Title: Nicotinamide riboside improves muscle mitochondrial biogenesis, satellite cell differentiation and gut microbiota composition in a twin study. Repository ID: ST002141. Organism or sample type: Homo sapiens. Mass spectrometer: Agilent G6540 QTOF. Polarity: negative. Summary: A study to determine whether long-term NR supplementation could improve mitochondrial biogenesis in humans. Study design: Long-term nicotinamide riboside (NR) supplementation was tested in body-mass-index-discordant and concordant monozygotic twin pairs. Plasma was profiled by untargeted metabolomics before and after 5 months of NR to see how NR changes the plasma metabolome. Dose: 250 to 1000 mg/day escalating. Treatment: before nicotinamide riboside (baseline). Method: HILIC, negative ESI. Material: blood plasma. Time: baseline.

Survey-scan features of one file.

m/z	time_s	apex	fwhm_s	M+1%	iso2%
384.996	63	1.5e3	16	-	-
597.000	63	1.5e3	12	-	-
494.996	63	1.4e3	34	-	-
314.995	63	1.4e3	9	-	-
338.994	63	1.4e3	15	-	-
306.997	63	1.4e3	28	-	-
466.999	63	1.4e3	36	-	-
370.995	63	1.4e3	6	-	-
665.001	63	1.3e3	31	-	-
580.999	63	1.3e3	28	-	-
274.995	63	1.3e3	16	-	-
645.000	63	1.3e3	13	-	-
464.998	63	1.3e3	32	-	-
677.001	63	1.3e3	14	-	-
635.002	63	1.6e3	12	-	-
386.992	63	1.6e3	15	-	-
523.000	63	1.5e3	21	-	-
420.997	64	1.5e3	29	-	-
566.997	64	1.4e3	38	-	-
318.993	64	1.4e3	6	-	-
342.986	64	1.3e3	7	-	-
115.040	66	7.6e3	3	-	-
499.001	66	1.5e3	16	-	-
568.362	69	2.8e3	4	34	-
314.991	69	1.4e3	14	-	-
566.346	70	3.2e3	4	27	-
244.989	71	1.6e3	15	-	-
564.331	72	4.6e3	4	33	-
530.301	73	1.5e3	3	-	-
392.993	73	1.3e3	14	-	-
540.331	73	1.2e4	4	26	6
608.318	73	2.5e3	4	42	-
612.331	74	2.3e3	4	35	-
588.331	76	4.3e3	4	42	-
636.348	76	2.3e3	4	42	-
590.345	76	1.7e3	4	-	-
568.362	76	1.4e4	4	30	6
1091.724	76	1.4e3	3	-	-
558.334	76	1.3e3	2	44	-
1089.708	77	1.7e3	3	57	-
406.998	77	1.6e3	5	-	-
566.346	77	1.6e4	4	33	-
634.333	77	2.0e3	4	38	-
1087.694	77	1.7e3	3	48	-
1085.677	79	1.6e3	2	-	-
632.317	79	1.6e3	3	-	-
522.998	79	1.3e3	44	-	-
564.330	80	1.6e4	4	27	-
1059.662	80	3.0e3	4	71	34
540.331	81	4.7e4	4	28	5
1035.662	81	6.6e3	3	58	19
480.312	81	1.7e3	5	-	-
1530.997	82	1.4e3	3	97	44
608.318	83	3.6e3	7	33	-
530.302	83	2.0e3	7	27	-
538.315	84	2.5e3	4	27	-
526.316	84	1.3e3	3	-	-
584.357	85	2.8e3	5	30	-
356.996	85	1.5e3	31	-	-
452.994	85	1.4e3	8	-	-
350.994	85	1.4e3	34	-	-
89.025	86	1.7e3	5	-	-
438.998	87	1.5e3	9	-	-
268.988	87	1.4e3	40	-	-
512.301	87	1.4e3	2	-	-
508.995	87	1.3e3	25	-	-
340.998	88	1.3e3	38	-	-
374.990	88	1.7e3	3	-	-
244.987	88	1.5e3	50	-	-
408.991	88	1.3e3	7	-	-
80.917	90	2.4e3	3	-	-
576.249	90	2.4e3	3	41	-
182.825	90	2.1e3	4	-	-
222.765	90	1.7e3	5	-	-
160.843	91	2.5e3	2	-	-
574.250	91	2.2e3	4	-	-
78.919	91	1.9e3	4	-	-
204.881	91	1.7e3	4	-	-
294.688	91	1.4e3	3	-	-
162.841	91	1.4e3	2	-	-
332.997	93	1.5e3	25	-	-
322.991	94	4.0e3	5	-	-
432.999	94	1.6e3	2	-	-
440.998	94	1.5e3	35	-	-
322.988	95	3.9e3	7	-	-
324.988	95	3.9e3	4	-	-
333.094	95	3.5e3	3	-	-
289.067	95	2.9e3	3	-	-
357.055	95	6.5e3	3	15	-
243.063	95	5.4e3	3	-	-
279.039	95	2.0e3	4	-	-
480.996	97	1.3e3	14	-	-
504.999	101	1.3e3	98	-	-
434.996	104	1.3e3	50	-	-
548.998	104	1.3e3	30	-	-
314.991	108	1.3e3	85	-	-
524.278	109	3.3e3	4	35	15
185.032	109	2.0e3	17	-	-
318.982	110	1.3e3	5	-	-
500.278	111	2.5e3	4	36	-
228.037	112	1.9e3	20	-	-
318.989	112	1.4e3	15	-	-
376.989	113	1.5e3	53	-	-
370.996	113	1.4e3	26	-	-
358.996	114	1.5e3	30	-	-
478.293	115	1.4e3	4	-	-
476.279	118	3.6e3	4	-	-
406.994	118	1.4e3	12	-	-
263.104	119	4.5e3	4	21	-
458.993	120	1.3e3	41	-	-
599.000	121	1.4e3	12	-	-
452.279	121	1.3e3	4	-	-
374.991	124	1.7e3	48	-	-
182.032	128	2.7e3	4	-	-
318.986	128	1.4e3	20	-	-
358.997	140	1.5e3	6	-	-
490.999	142	1.3e3	9	-	-
408.994	147	1.7e3	49	-	-
533.002	148	1.5e3	5	-	-
376.990	150	1.5e3	29	-	-
209.067	151	3.9e3	4	-	-
199.038	151	1.7e3	4	-	-
191.020	153	1.4e3	6	-	-
374.992	157	1.4e3	29	-	-
119.036	158	1.3e3	5	-	-
356.994	159	1.4e3	40	-	-
228.038	159	2.2e3	18	-	-
440.996	161	1.4e3	12	-	-
244.988	169	1.4e3	35	-	-
522.999	177	1.3e3	5	-	-
294.986	181	1.6e3	12	-	-
308.998	181	1.3e3	28	-	-
326.990	182	1.7e3	13	-	-
358.997	183	1.3e3	36	-	-
374.990	186	1.4e3	9	-	-
800.651	191	2.4e3	6	33	85
884.613	191	2.2e3	4	39	82
632.728	191	2.2e3	6	-	-
968.574	191	1.7e3	5	54	-
1054.535	191	1.5e3	4	-	-
548.767	191	2.8e3	6	12	-
716.689	191	2.1e3	6	-	-
970.573	191	2.0e3	4	-	-
1138.495	191	1.3e3	5	-	-
464.805	192	2.2e3	6	-	-
128.960	193	2.8e4	6	3	7
296.883	193	5.8e3	6	-	-
380.844	193	3.4e3	6	-	-
212.921	193	2.4e3	6	-	-
550.765	193	1.4e3	6	-	-
118.931	195	2.4e3	3	-	-
108.902	197	6.9e3	4	-	-
1004.081	197	1.7e3	3	-	-
1006.078	197	1.4e3	4	-	-
1002.082	197	1.4e3	4	-	-
283.083	202	1.3e3	5	-	-
955.974	203	1.8e3	12	-	-
512.997	203	1.4e3	9	-	-
1006.077	203	1.3e3	9	-	-
535.002	203	1.3e3	4	-	-
110.899	204	4.6e3	14	-	-
92.928	204	2.8e3	12	-	-
94.925	204	2.5e3	10	-	-
332.698	204	1.9e3	12	-	-
408.996	204	1.7e3	17	-	-
358.996	204	1.5e3	22	-	-
450.992	204	1.4e3	15	-	-
416.998	204	1.3e3	23	-	-
1002.081	204	1.3e3	7	-	-
132.868	205	1.9e3	14	-	-
308.998	205	1.4e3	6	-	-
1004.079	205	1.4e3	8	-	-
258.764	205	1.4e3	11	-	-
368.993	205	1.5e3	10	-	-
334.695	205	1.5e3	17	-	-
576.996	205	1.3e3	23	-	-
134.865	206	1.9e3	11	-	-
276.993	206	1.7e3	15	-	-
394.990	206	1.4e3	33	-	-
482.996	206	1.3e3	44	-	-
268.987	207	1.4e3	12	-	-
505.001	207	1.3e3	20	-	-
400.993	208	1.4e3	34	-	-
318.987	211	1.4e3	10	-	-
356.995	212	1.5e3	24	-	-
350.993	213	1.6e3	27	-	-
490.997	213	1.6e3	14	-	-
334.993	215	1.4e3	8	-	-
244.988	218	1.3e3	7	-	-
374.992	221	1.4e3	44	-	-
318.985	221	1.4e3	9	-	-
218.989	222	1.4e3	46	-	-
243.063	224	4.8e3	5	-	-
314.991	224	1.3e3	33	-	-
268.987	224	1.5e3	40	-	-
294.985	226	1.3e3	25	-	-
500.996	226	1.3e3	32	-	-
422.997	226	1.3e3	15	-	-
358.995	230	1.6e3	26	-	-
480.992	230	1.5e3	15	-	-
390.998	231	1.6e3	66	-	-
276.993	232	1.8e3	15	-	-
162.983	232	1.4e3	47	-	-
326.991	233	1.8e3	72	-	-
318.989	235	1.3e3	26	-	-
470.996	235	1.3e3	26	-	-
350.992	237	1.6e3	27	-	-
408.994	239	1.5e3	29	-	-
356.998	241	1.4e3	2	-	-
540.990	241	1.3e3	10	-	-
376.989	246	1.5e3	44	-	-
967.005	247	1.7e3	70	-	-
408.994	247	1.3e3	29	-	-
522.997	248	1.4e3	55	-	-
966.001	249	4.6e3	72	-	-
306.997	249	1.4e3	16	-	-
434.995	249	1.3e3	46	-	-
294.985	250	1.5e3	31	-	-
530.998	250	1.3e3	26	31	-
300.994	250	1.4e3	24	-	-
384.994	251	1.5e3	15	-	-
396.994	252	1.5e3	13	-	-
430.997	252	1.4e3	9	-	-
244.988	253	2.2e3	37	-	-
194.989	253	1.7e3	37	-	-
203.083	253	1.4e3	3	-	-
144.992	253	1.4e3	30	-	-
394.986	254	1.5e3	18	-	-
499.000	257	1.3e3	7	-	-
440.998	257	1.4e3	10	-	-
264.993	258	1.7e3	37	-	-
650.991	260	1.3e3	7	-	-
308.999	265	1.6e3	48	-	-
244.986	266	1.7e3	11	-	-
473.000	266	1.5e3	17	-	-
68.996	268	3.8e3	69	-	-
128.035	268	3.7e3	4	-	-
468.991	268	1.4e3	19	-	-
268.988	273	1.5e3	17	-	-
316.949	276	1.0e4	7	7	-
452.924	276	6.8e3	10	10	-
384.936	276	6.3e3	10	-	-
520.910	276	5.9e3	12	-	-
112.986	277	5.1e4	8	3	1
248.961	277	1.3e4	7	7	-
180.973	277	6.7e3	8	-	-
588.898	280	5.2e3	15	12	-
1132.797	280	1.6e3	10	-	-
724.873	281	2.6e3	13	-	-
860.847	281	2.1e3	12	-	-
996.822	281	1.7e3	12	-	-
1098.804	281	1.5e3	7	-	-
1200.788	281	1.4e3	11	30	-
792.860	282	2.8e3	12	19	-
1064.809	282	1.9e3	11	34	-
928.836	282	1.9e3	11	-	-
656.885	282	3.6e3	13	16	-
244.986	294	1.7e3	24	-	-
167.021	296	1.4e4	3	7	-
335.050	296	7.6e3	3	-	-
357.030	296	3.9e3	3	-	-
400.994	296	1.4e3	6	-	-
400.998	297	1.7e3	10	-	-
235.008	297	1.4e3	4	-	-
354.984	301	1.4e3	7	-	-
206.103	301	1.4e3	2	-	-
358.995	301	1.3e3	25	-	-
248.961	301	5.1e3	31	-	-
180.973	301	1.8e3	7	-	-
336.994	301	1.5e3	12	-	-
326.991	302	1.4e3	23	-	-
324.991	306	1.4e3	18	-	-
374.991	311	1.6e3	34	-	-
180.988	311	1.3e3	37	-	-
294.986	312	1.5e3	23	-	-
308.998	314	1.8e3	23	-	-
394.985	315	1.4e3	29	-	-
572.997	315	1.4e3	9	-	-
316.042	315	1.7e3	3	-	-
360.130	315	1.6e3	2	-	-
336.994	315	1.4e3	19	-	-
218.989	315	1.4e3	40	-	-
217.030	316	6.9e3	18	9	-
226.996	316	1.3e3	27	-	-
162.983	317	2.3e3	21	-	-
130.992	317	1.5e3	18	-	-
105.019	318	2.6e3	12	-	-
244.988	318	2.4e3	24	-	-
276.993	318	1.9e3	15	-	-
324.991	318	1.5e3	18	-	-
293.050	319	3.4e4	18	11	-
194.989	319	2.7e3	20	-	-
366.110	319	2.0e3	13	-	-
358.996	319	1.5e3	54	-	-
264.993	319	1.4e3	46	-	-
225.062	320	1.8e4	15	-	-
264.073	320	2.7e3	15	-	-
59.014	320	1.9e3	13	-	-
344.985	320	1.4e3	21	-	-
500.998	320	1.4e3	13	-	-
112.986	320	5.7e4	20	3	-
215.033	320	1.9e4	18	-	-
144.992	320	3.4e3	19	-	-
179.056	321	3.8e4	15	8	-
161.046	321	4.2e3	15	-	-
143.035	321	1.7e3	15	-	-
268.988	321	1.5e3	27	-	-
119.035	321	4.8e3	14	-	-
226.065	321	1.8e3	12	-	-
325.055	321	1.5e3	17	-	-
376.989	321	1.3e3	15	-	-
216.036	322	1.5e3	18	-	-
113.025	323	2.0e3	17	-	-
68.996	323	5.5e3	32	-	-
71.014	323	1.5e3	12	-	-
61.989	323	1.4e3	14	-	-
84.009	324	2.1e3	13	-	-
326.991	324	1.7e3	45	-	-
391.000	325	1.6e3	21	-	-
89.024	326	6.4e3	16	-	-
101.024	326	1.5e3	13	-	-
367.106	326	7.3e3	13	-	-
275.059	326	1.6e3	15	-	-
294.986	326	1.5e3	13	-	-
230.987	327	1.6e3	14	-	-
124.007	331	6.8e3	2	-	-
271.004	331	2.6e3	2	-	-
259.982	331	1.4e3	3	-	-
180.973	337	2.1e3	7	-	-
316.948	338	1.5e3	4	-	-
452.923	338	1.4e3	4	-	-
408.994	348	1.5e3	23	-	-
344.985	348	1.4e3	7	-	-
118.051	356	2.7e3	3	-	-
326.992	360	1.4e3	10	-	-
170.991	363	2.0e3	12	-	-
264.992	364	1.7e3	63	-	-
135.030	364	1.3e3	4	-	-
268.987	366	1.4e3	87	-	-
326.990	370	1.3e3	17	-	-
145.062	376	2.9e4	3	7	-
313.113	376	4.4e3	3	-	-
244.987	376	1.9e3	6	-	-
213.049	376	1.6e3	4	-	-
231.932	378	4.3e3	20	16	-
104.035	379	1.7e3	2	-	-
138.985	382	4.0e3	10	-	-
689.005	383	1.8e3	10	-	-
1059.008	383	1.7e3	3	51	-
366.990	383	1.4e3	6	-	-
691.012	384	7.6e3	7	29	-
1037.021	384	4.9e3	6	39	19
342.000	384	2.3e3	9	-	-
1383.031	384	1.7e3	6	43	31
343.996	384	3.3e4	7	17	3
690.005	384	3.8e3	7	-	-
1036.017	384	2.3e3	7	-	-
1035.015	385	1.5e3	9	-	-
1059.004	386	1.6e3	9	51	35
712.996	387	2.3e3	14	-	-
254.983	390	1.5e3	3	-	-
366.988	393	1.7e3	15	-	-
308.999	395	1.4e3	21	-	-
326.991	399	1.3e3	99	-	-
344.991	401	1.5e3	12	-	-
215.067	402	1.9e3	3	-	-
344.995	405	1.3e3	9	-	-
226.995	414	1.5e3	17	-	-
154.062	417	5.4e3	4	-	-
356.998	425	1.3e3	6	-	-
173.104	426	1.7e3	3	-	-
244.985	428	1.5e3	15	-	-
308.998	436	1.3e3	19	-	-
264.993	439	1.4e3	17	-	-
158.979	453	1.4e3	6	-	-
347.002	459	2.5e3	3	-	-
348.998	459	1.3e3	2	-	-
276.993	465	1.5e3	15	-	-
194.928	475	2.7e4	3	-	-
96.960	475	1.0e4	3	-	-
196.924	475	3.2e3	2	-	-
216.910	475	2.4e3	4	-	-
538.831	486	1.3e3	4	-	-
174.956	486	4.3e3	9	-	-
434.873	486	3.4e3	4	-	-
304.914	486	3.3e3	6	-	-
264.992	521	1.3e3	83	-	-
268.987	537	1.4e3	8	-	-
324.993	599	1.3e3	42	-	-
358.995	607	1.4e3	18	-	-
102.976	632	1.3e3	15	-	-
244.987	637	1.6e3	20	-	-
1033.991	637	1.3e3	30	-	-
944.943	643	2.4e3	5	19	-
994.940	645	2.4e3	7	22	-
268.987	654	1.6e3	19	-	-
420.997	657	1.3e3	26	-	-
450.991	659	1.5e3	18	-	-
514.997	660	1.4e3	24	-	-
500.992	661	1.5e3	18	-	-
